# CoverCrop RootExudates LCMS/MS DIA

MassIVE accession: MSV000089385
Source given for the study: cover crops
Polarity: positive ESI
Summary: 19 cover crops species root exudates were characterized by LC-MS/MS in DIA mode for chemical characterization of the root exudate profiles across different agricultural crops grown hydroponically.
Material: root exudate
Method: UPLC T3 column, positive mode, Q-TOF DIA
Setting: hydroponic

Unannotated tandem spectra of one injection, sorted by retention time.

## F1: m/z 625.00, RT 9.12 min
160.076:100
605.387:60
268.206:38
282.222:36
257.107:32
280.204:22
300.269:22
256.100:22
312.269:20
523.251:20
401.286:19
606.391:18
130.065:17
262.217:17
464.225:17
201.047:17
279.094:17
250.217:17
284.238:16
314.284:15
243.093:14
270.220:14
266.191:13
269.205:12
264.234:12
614.192:12
117.058:12
298.252:12
254.190:11
294.221:11
289.135:11
296.237:11
255.093:10
145.053:10
258.112:10
319.144:10

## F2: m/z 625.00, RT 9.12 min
160.076:100
605.386:57
268.206:39
282.221:32
257.107:30
300.269:26
280.205:24
256.100:22
508.252:21
312.269:21
401.286:18
606.390:18
284.237:18
279.094:18
201.047:18
250.217:17
262.217:17
130.065:16
406.220:16
269.204:15
266.190:15
270.220:14
314.285:14
296.238:13
243.092:13
298.253:13
264.232:13
523.251:13
117.058:12
576.218:12
342.316:11
294.221:11
145.053:11
84.960:11
319.144:10
255.093:10

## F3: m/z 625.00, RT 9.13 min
160.076:100
508.252:56
605.386:51
268.206:34
282.222:28
257.107:27
300.269:25
406.221:24
280.206:22
312.269:20
256.100:19
284.238:19
279.094:18
201.047:18
270.219:17
262.217:16
509.254:16
130.065:16
576.219:16
401.287:15
250.217:15
296.237:14
269.204:14
266.191:14
606.390:14
314.284:14
264.233:13
298.254:13
117.058:12
243.092:12
294.222:11
461.144:11
319.146:11
342.315:11
84.960:11
523.252:10

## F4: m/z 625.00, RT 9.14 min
508.252:100
160.076:82
605.388:40
268.207:26
509.255:25
257.107:21
300.269:21
406.220:20
282.222:19
280.206:17
284.237:16
256.100:16
576.220:15
130.066:15
312.269:15
270.221:14
262.218:14
269.204:13
314.284:13
296.237:13
279.094:13
250.160:12
201.047:12
264.233:12
250.217:12
298.253:11
401.286:11
221.120:10
606.390:10
266.190:10
207.065:10
243.093:10
117.058:10
294.222:9
342.316:9
461.144:9

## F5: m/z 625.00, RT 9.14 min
508.252:100
160.076:56
509.255:27
605.387:20
268.206:14
300.269:13
257.107:12
284.237:11
282.222:11
130.065:10
406.221:10
256.101:10
201.047:10
280.206:10
270.221:10
279.093:10
250.159:10
312.270:9
314.285:9
207.066:9
221.119:8
296.238:8
250.217:8
264.233:8
262.217:8
401.288:8
269.204:8
298.253:7
576.221:7
386.129:7
266.190:7
294.222:7
117.058:6
523.252:6
342.317:6
413.122:6

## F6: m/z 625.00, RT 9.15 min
508.252:100
160.076:55
509.256:25
605.386:17
300.269:13
257.107:13
250.159:12
268.206:11
130.066:11
386.129:11
270.222:11
280.206:10
201.047:10
284.238:10
282.221:10
256.100:10
312.269:10
207.065:9
221.120:9
279.094:9
314.285:8
296.238:8
401.289:8
250.217:8
413.124:7
266.191:7
117.058:7
264.232:7
262.217:7
294.222:7
523.251:6
243.093:6
298.253:6
342.316:6
161.079:6
269.204:6

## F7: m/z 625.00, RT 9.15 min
508.252:100
160.076:78
509.255:25
257.107:20
250.160:19
605.386:18
386.129:18
300.268:16
256.100:16
270.222:15
280.206:15
221.119:15
130.065:15
207.065:14
268.206:14
282.222:14
312.269:13
279.094:13
201.048:13
284.237:13
314.285:12
266.190:11
413.124:11
296.238:11
262.216:10
250.217:10
264.232:10
298.253:10
445.313:10
145.053:10
117.059:9
401.286:9
387.134:9
523.250:9
243.092:9
294.221:9

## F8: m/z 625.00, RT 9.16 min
160.076:100
508.252:73
257.107:29
250.160:26
256.100:23
266.190:21
300.269:21
280.207:21
386.130:21
221.119:20
284.238:19
282.222:19
312.269:19
509.256:18
270.222:18
605.388:18
207.066:17
268.206:17
130.066:17
279.095:16
314.285:16
201.048:15
401.289:14
262.218:14
296.238:14
264.233:14
117.059:13
250.218:13
445.314:13
254.191:13
298.254:13
243.093:12
413.123:11
294.222:11
161.081:11
342.316:11

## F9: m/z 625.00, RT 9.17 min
160.076:100
508.252:30
257.107:28
266.190:26
256.100:22
250.159:21
300.269:20
282.222:19
280.207:19
312.269:19
270.221:18
284.238:17
221.119:17
201.047:17
268.206:16
130.065:16
279.094:16
605.388:14
262.217:14
117.059:14
207.067:14
264.232:14
314.285:13
401.286:13
386.129:13
243.092:13
296.238:13
250.217:12
298.253:12
445.312:12
294.222:12
283.264:11
356.332:11
254.190:11
145.053:10
319.145:10

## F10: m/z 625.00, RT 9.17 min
160.076:100
266.191:37
257.107:29
552.279:29
300.269:24
256.100:24
280.206:20
282.221:20
312.269:19
284.238:19
279.094:19
250.160:18
201.047:18
268.206:18
314.285:17
130.065:17
283.264:15
221.120:15
296.237:15
270.221:15
264.232:14
262.217:14
243.093:14
401.287:14
508.253:13
250.217:12
294.221:12
298.253:11
145.053:11
117.058:11
254.190:11
342.317:11
445.312:11
319.146:10
605.386:10
207.065:10

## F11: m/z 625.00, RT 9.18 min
160.076:100
552.278:66
266.191:45
257.107:27
280.207:24
256.101:24
300.269:22
268.206:22
282.222:21
201.047:20
312.269:20
279.094:20
130.066:19
553.282:18
284.238:17
314.285:17
264.233:16
243.093:16
450.246:15
250.160:15
296.237:15
262.218:14
117.059:13
401.287:13
270.221:12
250.218:12
294.222:12
221.119:12
84.960:12
283.263:12
161.080:12
298.253:11
145.053:11
356.333:11
319.145:11
254.191:11

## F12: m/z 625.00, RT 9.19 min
552.278:100
160.076:95
266.191:42
553.281:27
257.107:24
280.206:23
256.102:23
450.247:22
300.269:22
268.206:21
282.222:21
312.269:19
264.233:18
130.066:17
279.094:17
201.047:16
284.239:15
314.284:14
262.218:14
243.093:13
294.223:12
296.237:12
298.253:12
117.058:12
270.221:11
250.160:11
252.177:11
401.287:11
145.053:11
161.080:11
250.217:10
278.180:10
319.146:10
328.300:9
302.284:9
254.190:9

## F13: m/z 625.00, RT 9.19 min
552.278:100
160.076:82
266.191:35
553.282:28
280.206:26
282.221:23
257.108:22
256.105:21
300.268:21
268.206:20
450.246:19
312.269:17
264.233:16
201.048:16
279.094:15
130.066:15
314.284:14
243.093:13
284.237:13
296.237:12
262.218:12
117.058:11
294.222:11
252.175:11
401.288:11
298.254:10
459.355:10
278.180:10
250.217:10
276.234:9
319.226:9
130.159:9
319.144:9
84.960:9
145.053:9
270.221:8

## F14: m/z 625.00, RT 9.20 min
160.076:100
552.278:95
266.191:34
280.206:31
282.222:28
553.282:25
257.108:25
300.269:24
279.094:22
201.047:22
268.206:21
264.233:20
312.269:20
256.101:20
130.065:18
450.246:18
314.284:17
130.159:17
284.237:16
252.176:15
459.355:15
296.238:15
294.222:15
243.093:13
262.217:13
270.222:13
298.254:12
276.233:11
256.114:11
117.058:11
319.225:11
522.309:11
250.217:11
401.288:10
577.381:10
161.079:10

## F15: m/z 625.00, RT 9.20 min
160.076:100
552.278:56
280.206:30
282.222:30
257.108:29
266.191:26
300.269:23
312.269:20
264.232:20
268.207:20
130.065:18
279.094:18
314.284:17
252.175:17
130.159:17
256.099:17
553.282:16
201.047:16
294.221:15
270.222:14
256.113:13
262.218:13
296.237:13
117.058:13
284.238:13
236.144:13
243.092:12
459.355:12
298.254:12
522.308:11
313.272:11
319.226:11
84.960:10
276.232:10
145.053:10
450.248:10

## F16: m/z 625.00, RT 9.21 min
160.076:100
282.221:32
257.107:31
256.104:27
552.278:26
280.206:25
300.269:25
596.303:24
268.206:22
312.268:22
201.047:21
266.190:20
279.093:20
264.233:20
314.283:19
252.175:19
130.065:18
270.221:16
236.144:16
296.237:15
294.221:15
324.326:14
130.159:14
262.216:13
298.253:13
284.237:13
319.225:13
365.137:12
276.233:12
319.144:12
117.058:12
243.093:12
544.321:11
313.272:11
84.960:11
554.177:11

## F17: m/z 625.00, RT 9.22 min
160.076:100
596.304:46
282.222:31
257.107:27
312.269:23
280.206:22
264.233:21
300.269:21
256.101:21
279.094:21
201.047:21
252.175:20
314.284:19
270.221:19
130.065:19
268.206:18
324.326:18
236.143:17
266.190:17
296.238:16
294.221:14
597.308:14
298.254:14
284.237:13
276.233:13
250.159:13
319.145:12
544.321:12
262.218:12
319.224:12
221.119:11
84.960:11
243.092:10
365.138:10
117.056:10
278.184:10

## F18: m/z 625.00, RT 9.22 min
160.076:100
596.304:63
282.222:31
257.108:27
256.103:25
312.269:24
264.233:23
300.269:21
270.221:21
597.307:21
324.327:21
280.207:21
268.206:20
252.175:19
236.143:18
314.284:18
130.065:18
296.237:18
279.094:18
201.047:17
221.120:16
250.159:15
266.191:15
284.236:14
319.225:13
276.233:13
294.222:13
262.218:13
298.253:12
117.059:12
319.144:12
243.092:11
84.960:11
302.285:11
566.334:11
145.054:10

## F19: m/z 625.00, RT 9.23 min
160.076:100
596.303:54
282.222:28
257.108:27
256.103:24
312.268:23
264.233:22
300.269:22
296.237:21
270.221:19
279.094:19
314.284:18
280.206:18
130.065:18
236.143:18
221.119:18
268.206:18
597.307:17
250.158:17
201.047:17
324.327:15
266.191:14
494.272:14
319.226:14
523.251:14
252.174:14
284.236:13
294.221:13
319.144:12
84.960:11
566.333:11
611.303:11
278.181:11
117.059:11
262.217:11
276.233:11

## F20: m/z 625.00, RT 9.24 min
160.076:100
596.304:42
257.107:33
282.222:32
296.237:30
256.103:26
264.233:24
312.269:23
270.222:22
300.268:22
268.206:20
314.284:19
494.273:19
279.094:18
250.160:18
130.065:18
201.047:17
280.207:17
221.119:16
523.251:15
266.190:14
236.143:14
284.238:14
319.225:14
117.059:13
597.309:13
276.233:13
298.253:12
319.144:12
252.174:12
294.222:12
566.334:12
611.303:11
262.217:11
145.053:11
250.217:11

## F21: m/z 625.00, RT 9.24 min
160.076:100
296.237:40
282.222:37
257.108:34
256.102:26
312.269:26
264.232:23
268.206:22
270.221:22
300.269:22
596.305:22
201.048:20
279.094:19
523.252:19
314.284:19
250.159:18
130.066:18
221.120:17
280.207:17
494.272:16
319.224:15
266.191:14
284.237:13
276.232:13
294.222:12
298.252:12
319.143:12
117.058:11
243.092:11
262.217:11
236.143:10
252.174:10
611.305:10
255.093:10
357.261:10
161.079:10

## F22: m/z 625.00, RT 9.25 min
160.076:100
296.237:56
282.222:40
257.108:38
256.103:31
270.222:24
268.206:23
312.269:23
264.233:22
300.269:21
332.139:20
279.095:19
130.065:19
314.284:18
201.047:17
280.206:17
523.251:16
354.123:16
250.160:15
266.191:15
284.238:15
319.225:14
415.209:14
276.233:14
294.222:13
297.279:13
357.261:13
563.335:13
297.242:13
184.074:12
221.121:12
494.271:12
117.059:12
243.093:12
145.053:12
319.145:12

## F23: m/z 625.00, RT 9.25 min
160.076:100
296.238:69
282.222:44
257.108:36
256.102:29
332.140:28
270.221:23
268.206:21
354.122:21
264.233:20
201.047:20
300.268:20
279.094:19
312.269:19
184.074:18
415.210:18
130.066:17
314.284:16
284.236:16
280.207:15
250.159:15
266.191:14
276.233:14
117.059:13
248.144:13
357.262:13
297.241:12
386.131:12
294.222:12
483.179:12
243.092:12
330.124:11
563.335:11
523.253:11
319.225:11
145.053:11

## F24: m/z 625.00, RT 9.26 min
160.076:100
296.238:71
282.222:42
257.107:37
184.074:28
256.101:27
332.139:26
270.221:21
264.233:21
415.210:20
386.131:20
268.206:19
354.121:19
300.268:18
130.065:17
312.269:17
279.094:16
496.339:16
201.048:16
297.242:15
483.179:14
314.284:14
284.238:14
104.107:13
280.206:13
145.053:13
276.232:12
294.222:12
117.058:12
266.191:12
248.143:12
243.093:12
330.124:12
385.146:11
298.252:11
255.093:10

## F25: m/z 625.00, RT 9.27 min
160.076:100
296.238:73
282.222:40
257.107:38
184.073:33
256.101:31
386.131:28
158.154:23
496.341:21
270.222:21
332.139:20
264.233:19
268.206:19
415.210:18
201.047:18
130.065:17
104.107:17
300.268:16
279.095:16
117.059:16
284.238:15
312.269:15
297.241:15
314.285:15
280.206:14
385.146:14
266.190:14
354.122:14
483.181:14
248.144:13
276.233:13
476.168:13
243.092:13
145.053:12
258.112:11
255.093:11

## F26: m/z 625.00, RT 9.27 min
160.076:100
296.238:62
158.154:41
257.107:40
282.222:33
256.100:32
386.131:30
184.074:29
476.167:23
264.233:20
496.340:19
270.221:19
268.206:16
279.094:16
201.047:16
384.149:15
130.065:15
300.268:15
104.107:14
415.209:14
357.148:14
385.148:14
284.237:14
243.093:13
117.058:13
312.269:13
297.241:13
276.233:13
248.144:13
387.135:13
145.053:12
266.190:12
255.092:12
314.284:12
453.168:12
258.112:12

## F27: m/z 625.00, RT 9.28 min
160.076:100
158.155:55
296.238:50
257.108:48
256.101:38
282.222:30
476.167:28
386.131:27
184.074:25
357.147:22
270.222:20
264.233:20
384.150:17
130.065:17
300.270:16
268.207:16
201.048:15
279.093:15
240.233:15
496.341:15
266.191:14
243.093:14
415.210:14
255.092:14
312.269:13
314.285:13
313.236:13
284.238:13
387.136:13
258.112:13
280.206:13
276.232:12
461.144:12
453.168:12
117.058:12
385.151:12

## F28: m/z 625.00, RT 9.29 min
160.076:100
158.154:56
257.108:51
296.238:42
256.100:40
357.147:34
282.222:29
313.236:25
264.233:23
386.130:23
476.166:23
184.074:20
201.047:18
270.222:18
279.095:18
130.066:17
266.191:17
300.269:17
351.131:16
243.092:16
255.092:16
268.206:16
258.113:16
312.269:15
358.368:14
384.150:14
240.233:14
280.206:14
276.233:14
284.237:13
314.284:13
523.252:13
117.059:13
145.053:12
250.159:12
401.287:12

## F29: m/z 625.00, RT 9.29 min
160.076:100
358.368:56
257.107:50
357.148:41
313.236:40
256.100:38
158.154:38
296.237:30
282.222:25
264.233:23
351.131:21
201.047:19
266.191:18
300.269:18
130.065:16
279.094:16
270.222:16
276.233:16
312.269:16
255.092:15
268.206:15
401.287:15
280.206:15
523.252:15
258.112:14
184.074:14
314.285:13
117.058:13
476.167:13
250.160:13
243.093:13
386.128:12
240.233:11
359.371:11
284.238:11
319.145:11

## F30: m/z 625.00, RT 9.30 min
358.369:100
160.076:81
313.236:39
257.107:39
357.148:36
256.100:29
359.372:23
264.233:22
282.222:20
351.131:18
296.238:18
158.154:17
279.095:16
201.047:15
300.269:15
130.066:15
401.288:14
268.207:14
266.191:13
312.270:13
255.093:12
280.207:12
276.233:12
314.285:12
258.113:11
270.222:11
250.160:10
523.252:10
117.058:10
243.093:9
533.352:9
298.253:9
392.157:9
319.145:9
184.075:9
284.237:8

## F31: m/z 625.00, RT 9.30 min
358.368:100
160.076:61
357.147:28
257.107:26
313.236:26
359.372:22
256.100:19
264.233:18
282.222:16
351.131:14
401.287:13
296.238:11
279.094:11
312.269:11
201.047:11
276.233:10
300.269:10
130.066:10
266.191:10
270.222:10
280.206:9
268.206:9
314.284:9
324.327:8
523.252:8
255.092:8
250.159:8
117.059:8
243.093:7
319.146:7
392.158:7
258.112:7
135.080:7
161.080:6
145.052:6
298.254:6

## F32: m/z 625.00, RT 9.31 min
358.368:100
160.076:69
357.147:32
257.107:23
313.236:23
359.371:20
264.233:19
256.100:17
282.222:17
351.131:15
401.287:14
130.066:13
279.094:12
201.047:12
324.326:12
300.269:12
276.232:12
312.269:11
296.237:11
314.285:11
268.206:11
280.206:10
266.191:10
270.221:9
519.329:9
523.253:9
235.170:8
243.093:8
250.159:8
117.058:8
135.081:8
392.158:8
145.054:8
298.254:8
319.143:7
255.093:7

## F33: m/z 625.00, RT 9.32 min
160.076:100
358.369:90
357.148:41
264.233:32
235.170:31
313.235:30
257.108:28
262.145:26
282.222:24
256.100:21
279.093:20
401.288:19
351.131:19
201.047:18
296.238:18
130.066:18
359.372:18
312.269:17
276.233:17
314.285:16
324.326:16
268.206:16
280.207:16
300.269:15
270.222:14
243.093:13
266.191:12
117.059:12
519.328:12
445.314:12
145.054:11
319.146:11
523.251:11
161.080:11
250.159:11
298.254:11

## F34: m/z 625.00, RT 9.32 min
160.076:100
235.169:67
262.145:53
358.368:42
313.235:40
357.147:39
264.233:29
257.107:25
282.222:23
179.107:20
279.094:19
276.233:19
296.237:18
351.130:18
201.048:18
130.065:18
256.099:17
277.180:16
300.269:16
312.270:16
314.284:16
280.207:15
401.288:15
268.207:14
117.058:13
519.330:13
270.222:13
246.113:13
324.327:13
243.092:13
445.313:13
250.159:12
248.143:12
247.121:12
161.081:11
263.148:11

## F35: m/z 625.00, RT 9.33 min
235.170:100
160.076:99
262.144:76
313.235:59
357.147:38
179.107:31
264.232:28
277.180:27
257.107:22
282.221:21
246.114:20
296.238:20
351.131:19
201.047:19
358.367:18
256.100:18
276.233:18
130.065:18
314.285:17
279.094:16
247.121:16
280.206:16
312.269:15
263.149:15
445.313:14
236.174:14
324.327:13
243.092:13
268.207:13
300.268:13
250.159:13
117.058:12
328.307:12
270.222:11
298.254:10
266.191:10

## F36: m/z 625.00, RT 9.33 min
235.170:100
160.076:94
262.145:80
313.236:59
357.147:31
179.106:28
277.181:26
264.233:23
246.113:21
296.238:20
257.107:19
324.327:18
282.222:18
279.094:17
351.130:16
247.120:16
256.101:16
201.047:16
276.233:16
314.284:15
130.066:15
445.313:14
280.207:14
312.269:14
236.173:13
263.147:13
243.092:12
268.207:12
300.269:12
117.058:11
326.378:11
250.159:10
161.096:9
207.103:9
270.222:9
298.253:9

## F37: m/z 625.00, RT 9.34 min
160.076:100
235.170:96
262.145:74
313.235:59
326.378:53
357.147:31
179.106:26
296.238:25
324.327:25
277.180:24
264.232:23
246.114:21
257.107:19
445.312:18
357.260:18
351.131:17
201.047:16
276.232:16
247.120:16
282.222:15
130.066:15
314.284:15
279.094:15
256.101:15
280.206:14
263.149:14
145.056:13
312.269:13
117.059:12
243.092:12
236.174:12
300.268:11
207.104:11
236.143:11
268.206:11
327.381:10

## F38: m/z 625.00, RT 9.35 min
326.378:100
160.076:99
235.170:62
262.145:51
357.261:44
313.235:40
357.147:30
296.238:29
324.326:29
264.233:24
327.381:21
257.108:21
445.313:19
179.106:17
276.233:17
351.131:17
277.181:17
282.221:16
201.047:15
279.094:15
130.066:15
246.114:14
256.101:14
314.285:14
280.206:13
145.054:13
312.269:13
236.143:12
117.058:11
300.268:11
247.122:11
207.105:11
243.092:11
161.079:10
611.306:10
268.207:10

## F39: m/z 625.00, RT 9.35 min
326.378:100
160.076:86
357.261:71
324.326:34
296.238:30
235.170:28
357.147:25
257.108:23
327.382:23
262.146:23
313.236:20
264.232:20
458.148:19
445.313:15
256.100:15
236.144:14
243.092:14
279.093:14
201.047:13
276.232:13
282.221:13
351.132:12
358.265:12
117.059:12
280.206:11
314.284:11
130.065:11
312.269:11
145.054:10
207.104:9
186.222:9
161.080:9
300.268:8
611.303:8
179.107:8
268.206:8

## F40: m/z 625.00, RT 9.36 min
357.261:100
160.076:80
326.378:68
458.148:44
324.327:40
257.107:33
296.237:32
357.148:24
243.093:20
459.153:19
358.265:17
489.166:17
256.101:17
264.233:16
445.314:14
327.382:13
351.131:13
276.233:13
282.222:12
279.094:12
130.065:12
201.048:11
236.144:11
369.384:11
314.285:11
313.235:11
427.128:11
280.206:10
262.147:10
235.169:10
281.105:10
312.269:10
117.058:9
258.112:9
145.053:8
161.079:8
